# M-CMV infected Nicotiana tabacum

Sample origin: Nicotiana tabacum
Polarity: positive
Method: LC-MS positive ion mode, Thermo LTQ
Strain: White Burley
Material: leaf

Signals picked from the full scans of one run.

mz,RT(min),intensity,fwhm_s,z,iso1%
156.9,0.02,5.4e4,2,-,-
178.9,0.02,3.9e4,2,-,-
264.9,0.02,2.2e4,2,-,-
264.2,0.02,1.3e4,2,-,-
282.0,0.03,2.7e4,2,-,-
303.5,0.30,1.5e4,5,-,-
432.3,0.52,3.1e4,4,-,-
417.3,0.52,3.1e4,2,-,-
567.3,0.52,2.6e4,4,-,-
469.7,0.52,2.3e4,5,-,-
302.8,0.52,1.9e4,6,-,-
320.1,0.52,1.8e4,3,-,-
303.4,0.52,1.6e4,4,-,-
508.2,0.52,1.6e4,5,-,-
392.1,0.52,1.5e4,3,-,-
751.5,0.52,1.4e4,2,-,-
278.5,0.53,6.0e4,4,-,-
148.2,0.53,5.0e4,5,-,-
143.0,0.53,3.6e4,5,-,-
332.0,0.53,3.0e4,4,-,-
481.5,0.53,2.7e4,4,-,-
394.6,0.53,2.6e4,3,-,-
360.6,0.53,2.5e4,2,-,-
665.6,0.53,2.4e4,3,-,-
716.1,0.53,2.4e4,4,-,-
592.4,0.53,2.3e4,4,-,-
473.8,0.53,2.1e4,3,-,-
499.0,0.53,2.0e4,5,-,-
537.4,0.53,2.0e4,3,-,-
587.4,0.53,2.0e4,3,-,-
445.9,0.53,1.9e4,2,-,-
466.4,0.53,1.8e4,4,-,-
570.4,0.53,1.8e4,2,-,-
389.0,0.53,1.8e4,3,-,-
639.3,0.53,1.8e4,4,-,-
522.2,0.53,1.7e4,1,-,-
736.7,0.53,1.7e4,6,-,-
189.0,0.53,1.6e4,3,-,-
824.3,0.53,1.6e4,3,-,-
753.3,0.53,1.6e4,2,-,-
610.4,0.53,1.6e4,3,-,-
240.1,0.53,1.5e4,4,-,-
768.2,0.53,1.4e4,4,-,-
134.1,0.54,4.8e4,5,-,-
488.0,0.54,3.9e4,2,-,-
529.8,0.54,3.3e4,3,-,-
552.0,0.54,3.2e4,2,-,-
203.2,0.54,3.1e4,4,-,-
422.5,0.54,2.8e4,2,-,-
788.0,0.54,2.2e4,5,-,-
493.4,0.54,2.1e4,3,-,-
789.0,0.54,2.0e4,4,-,-
546.9,0.54,2.0e4,3,-,-
498.0,0.54,1.8e4,4,-,-
276.0,0.54,1.7e4,4,-,-
508.8,0.54,1.4e4,4,-,-
348.7,0.54,5.7e4,4,1,33
402.8,0.54,4.8e4,4,-,-
306.7,0.54,3.1e4,5,-,-
205.9,0.54,3.0e4,5,-,-
644.3,0.54,2.8e4,3,-,-
425.1,0.54,2.6e4,3,1,35
485.9,0.54,2.6e4,3,-,-
757.9,0.54,2.5e4,3,-,-
646.8,0.54,2.3e4,5,-,-
583.6,0.54,2.3e4,3,-,-
256.1,0.54,2.1e4,2,-,-
255.0,0.54,2.0e4,4,-,-
761.3,0.54,2.0e4,4,-,-
492.6,0.54,2.0e4,3,-,-
643.3,0.54,1.9e4,5,-,-
480.7,0.54,1.8e4,5,-,-
446.7,0.54,1.8e4,3,-,-
433.8,0.54,1.6e4,3,-,-
500.8,0.54,1.4e4,6,-,-
401.6,0.55,5.2e4,4,-,-
512.9,0.55,5.1e4,4,-,-
252.8,0.55,4.8e4,6,-,-
530.3,0.55,4.8e4,3,-,-
415.9,0.55,4.7e4,4,-,-
700.9,0.55,4.7e4,3,-,-
640.2,0.55,4.5e4,3,-,-
487.2,0.55,3.8e4,3,-,-
475.5,0.55,3.8e4,3,-,-
161.0,0.55,3.3e4,4,-,-
670.6,0.55,3.3e4,2,1,47
427.2,0.55,3.2e4,4,-,-
587.9,0.55,3.0e4,2,-,-
558.1,0.55,2.8e4,4,-,-
685.1,0.55,2.7e4,2,-,-
529.2,0.55,2.6e4,3,-,-
538.3,0.55,2.6e4,3,-,-
231.0,0.55,2.5e4,4,-,-
332.8,0.55,2.5e4,5,-,-
693.0,0.55,2.5e4,4,-,-
666.8,0.55,2.5e4,2,-,-
582.4,0.55,2.4e4,3,-,-
364.4,0.55,2.4e4,5,-,-
839.5,0.55,2.4e4,3,-,-
429.3,0.55,2.3e4,5,-,-
